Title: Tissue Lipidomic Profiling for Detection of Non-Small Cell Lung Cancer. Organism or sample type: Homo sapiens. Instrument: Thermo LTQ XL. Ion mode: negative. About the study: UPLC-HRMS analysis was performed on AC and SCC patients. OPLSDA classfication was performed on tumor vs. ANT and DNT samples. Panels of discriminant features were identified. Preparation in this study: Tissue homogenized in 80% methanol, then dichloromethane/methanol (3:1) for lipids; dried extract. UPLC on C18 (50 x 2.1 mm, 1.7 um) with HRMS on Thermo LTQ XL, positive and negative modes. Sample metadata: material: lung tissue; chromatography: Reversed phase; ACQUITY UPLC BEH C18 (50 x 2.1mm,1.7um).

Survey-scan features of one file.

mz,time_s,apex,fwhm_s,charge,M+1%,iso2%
756.5475,459,9.3e4,11,-,-,-
871.5692,460,4.3e5,18,1,77,-
823.5882,460,9.1e4,14,-,-,-
848.6043,460,8.4e4,8,-,-,-
255.2321,461,8.8e4,47,-,-,-
203.1373,461,7.0e4,18,-,-,-
795.5403,462,2.5e5,16,-,-,-
820.5495,462,2.1e5,14,-,-,-
900.5673,462,1.4e5,23,-,-,-
201.1451,462,1.3e5,24,-,-,-
809.5163,462,1.2e5,8,-,-,-
785.5157,462,8.1e4,11,-,-,-
677.5490,462,6.7e4,16,-,-,-
744.5538,463,6.2e5,11,1,41,13
880.6056,463,4.9e5,23,1,66,-
769.5016,463,1.9e5,16,1,40,-
808.5119,463,8.7e4,15,-,-,-
844.5604,464,2.3e5,15,-,-,-
759.5174,464,1.3e5,20,-,-,-
201.3959,464,7.4e4,26,-,-,-
748.4570,464,6.4e4,9,-,-,-
783.5167,464,5.8e4,7,-,-,-
161.0441,464,5.4e4,16,-,-,-
770.5328,465,5.5e5,22,1,30,-
848.5767,465,3.0e5,11,1,54,-
133.0127,465,2.6e5,47,-,-,-
822.5623,465,1.7e5,30,-,-,-
702.5132,465,1.3e5,16,-,-,-
866.5848,465,1.2e5,17,-,-,-
796.5478,467,4.7e5,17,-,-,-
746.5351,467,4.6e5,10,-,-,-
702.5435,467,2.0e5,12,1,66,-
715.5743,467,9.2e4,24,-,-,-
158.9740,467,7.9e4,17,-,-,-
772.5494,468,2.0e5,10,-,-,-
897.5850,468,8.3e4,14,-,-,-
801.6115,469,5.9e5,26,1,53,-
701.5125,469,3.0e5,10,-,-,-
213.0042,469,9.2e4,13,-,-,-
774.9429,469,8.3e4,9,-,-,-
281.2477,469,5.9e4,8,-,-,-
126.9034,469,4.6e4,6,-,-,-
728.5221,470,5.3e5,17,1,46,-
827.6264,470,3.3e5,18,1,49,-
804.6550,470,2.1e5,9,-,-,-
769.5558,470,1.1e5,16,-,-,-
101.5104,470,6.9e4,17,-,-,-
126.0010,470,6.8e4,48,-,-,-
101.5088,470,6.0e4,14,-,-,-
303.2323,471,5.9e4,16,-,-,-
662.5594,471,5.8e4,58,-,-,-
826.5968,473,1.2e5,22,-,-,-
875.5646,473,1.0e5,12,-,-,-
221.0237,473,6.3e4,16,-,-,-
873.6019,475,2.8e5,15,1,70,-
916.5901,475,8.5e4,14,-,-,-
803.6180,475,8.0e4,21,-,-,-
817.5451,475,7.4e4,14,-,-,-
580.4936,475,6.1e4,10,-,-,-
133.9980,476,5.5e5,6,-,-,-
794.5663,476,1.7e5,35,-,-,-
878.5903,476,9.3e4,39,-,-,-
859.6165,476,7.8e4,15,-,-,-
581.5252,477,4.4e5,20,-,-,-
862.5939,477,6.4e4,12,-,-,-
113.9873,477,5.6e4,15,-,-,-
143.0698,477,5.1e4,13,-,-,-
649.5125,478,2.3e5,18,-,-,-
728.5591,478,1.2e5,13,-,-,-
727.5674,478,9.3e4,8,-,-,-
829.6326,478,5.4e4,7,-,-,-
185.0808,478,4.4e4,9,-,-,-
135.0297,479,1.6e5,36,-,-,-
158.0808,479,6.5e4,27,-,-,-
790.5707,479,4.1e4,9,-,-,-
875.6109,480,7.3e4,18,-,-,-
148.0137,480,7.1e4,22,-,-,-
184.0250,480,3.4e4,17,-,-,-
126.9034,480,3.4e4,14,-,-,-
813.5816,482,2.0e5,14,-,-,-
786.5608,482,1.2e5,25,-,-,-
161.9931,482,8.1e4,16,-,-,-
836.5805,482,6.0e4,25,-,-,-
163.0386,482,3.4e4,7,-,-,-
133.9980,483,5.9e5,7,-,-,-
116.0238,483,1.1e5,45,-,-,-
134.8636,483,6.5e4,39,-,-,-
162.9810,483,4.4e4,12,-,-,-
672.4962,484,7.4e4,10,-,-,-
158.0345,484,5.9e4,33,-,-,-
180.9720,484,5.9e4,13,-,-,-
698.9095,484,5.5e4,36,-,-,-
772.5787,484,5.3e4,6,-,-,-
701.5315,485,7.2e4,17,-,-,-
928.5899,485,4.7e4,9,-,-,-
779.4895,485,4.5e4,7,-,-,-
770.5696,486,4.1e5,18,-,-,-
727.5314,486,1.3e5,35,-,-,-
899.5815,486,1.1e5,16,-,-,-
207.6491,486,9.8e4,18,-,-,-
297.2426,486,4.3e4,16,-,-,-
157.0495,486,3.7e4,13,-,-,-
149.0230,486,3.0e4,12,-,-,-
825.5642,487,2.6e5,18,-,-,-
864.6109,487,1.4e5,9,-,-,-
119.0234,487,1.2e5,16,-,-,-
151.0134,487,8.5e4,48,-,-,-
804.5110,487,6.8e4,10,-,-,-
671.4647,487,6.5e4,24,-,-,-
135.0014,487,5.0e4,37,-,-,-
795.5165,488,1.0e5,16,-,-,-
163.0247,488,4.9e4,15,-,-,-
175.0247,488,4.4e4,13,-,-,-
677.5171,488,4.0e4,5,-,-,-
834.6015,490,2.2e5,25,1,19,-
898.5780,490,2.0e5,20,-,-,-
852.5749,490,1.4e5,29,1,47,-
159.0297,490,8.8e4,47,-,-,-
821.5307,490,8.4e4,12,-,-,-
123.9005,490,7.5e4,17,-,-,-
367.2637,490,4.5e4,7,-,-,-
879.5925,490,4.2e4,14,-,-,-
574.4966,491,2.1e5,20,1,38,-
135.0184,491,6.2e4,16,-,-,-
215.0197,491,5.3e4,20,-,-,-
207.8999,491,5.1e4,30,-,-,-
138.0081,491,4.9e4,15,-,-,-
231.9990,491,4.6e4,8,-,-,-
107.0234,491,4.6e4,12,-,-,-
184.0138,491,4.5e4,21,-,-,-
163.0135,491,4.4e4,10,-,-,-
115.0020,491,2.7e4,7,-,-,-
853.6426,492,3.8e5,36,-,-,-
824.5794,492,6.8e4,16,-,-,-
855.6416,492,5.3e4,13,-,-,-
112.9976,492,3.3e4,8,-,-,-
771.5724,493,1.6e5,20,-,-,-
739.5379,493,8.0e4,32,-,-,-
143.0698,493,4.8e4,17,-,-,-
125.0228,493,4.5e4,17,-,-,-
139.0055,494,8.8e4,25,-,-,-
745.4988,494,6.5e4,25,-,-,-
749.5721,494,5.6e4,15,-,-,-
859.5320,494,5.3e4,17,-,-,-
130.0493,494,3.4e4,10,-,-,-
747.5642,495,3.8e5,59,-,-,-
538.5191,495,8.2e4,13,-,-,-
221.0236,495,7.2e4,27,-,-,-
185.0806,495,5.5e4,18,-,-,-
758.4978,495,4.4e4,7,-,-,-
809.5688,497,1.4e5,9,-,-,-
601.5148,497,1.2e5,20,-,-,-
772.5931,497,1.1e5,18,-,-,-
758.5330,497,1.0e5,15,-,-,-
576.4935,497,5.6e4,15,-,-,-
249.9772,497,5.2e4,15,-,-,-
136.8614,497,3.8e4,17,-,-,-
587.5344,497,3.6e4,9,-,-,-
738.5345,498,4.0e5,27,-,-,-
854.6430,498,1.4e5,23,1,37,-
842.6169,498,1.3e5,23,-,-,-
111.0183,498,7.6e4,58,-,-,-
242.1753,498,7.5e4,50,-,-,-
860.5388,498,5.9e4,12,-,-,-
255.2322,498,5.3e4,12,-,-,-
139.0134,498,3.7e4,9,-,-,-
748.5656,499,1.5e5,40,-,-,-
761.5829,499,4.6e4,9,-,-,-
194.0095,499,3.8e4,12,-,-,-
155.0083,500,8.2e4,29,-,-,-
161.0441,500,7.2e4,31,-,-,-
138.0181,500,6.9e4,28,-,-,-
109.9979,500,5.5e4,16,-,-,-
116.0337,500,4.5e4,20,-,-,-
225.0604,500,4.2e4,14,-,-,-
690.5069,501,5.6e5,27,1,41,11
171.0186,501,5.8e4,23,-,-,-
223.1329,501,4.8e4,8,-,-,-
145.0854,501,3.4e4,7,-,-,-
121.0027,502,5.1e5,17,-,-,-
866.6253,502,4.1e5,21,-,-,-
115.9191,502,9.8e4,12,-,-,-
144.0188,502,7.8e4,47,-,-,-
150.9900,502,4.5e4,21,-,-,-
192.0218,502,4.4e4,21,-,-,-
713.5329,502,3.7e4,10,-,-,-
313.2376,502,3.2e4,10,-,-,-
126.9688,503,5.8e5,329,-,-,-
866.5744,503,3.6e5,45,-,-,-
201.0042,503,1.2e5,122,-,-,-
151.9974,503,8.2e4,30,-,-,-
180.0300,503,7.3e4,56,-,-,-
170.0176,503,3.4e4,9,-,-,-
883.6254,505,5.6e4,10,-,-,-
820.5950,505,5.3e4,14,-,-,-
157.0854,505,3.1e4,18,-,-,-
777.6083,506,5.1e5,28,-,-,-
661.5560,506,1.1e5,48,-,-,-
686.5122,506,7.3e4,25,-,-,-
136.9977,507,2.0e5,47,-,-,-
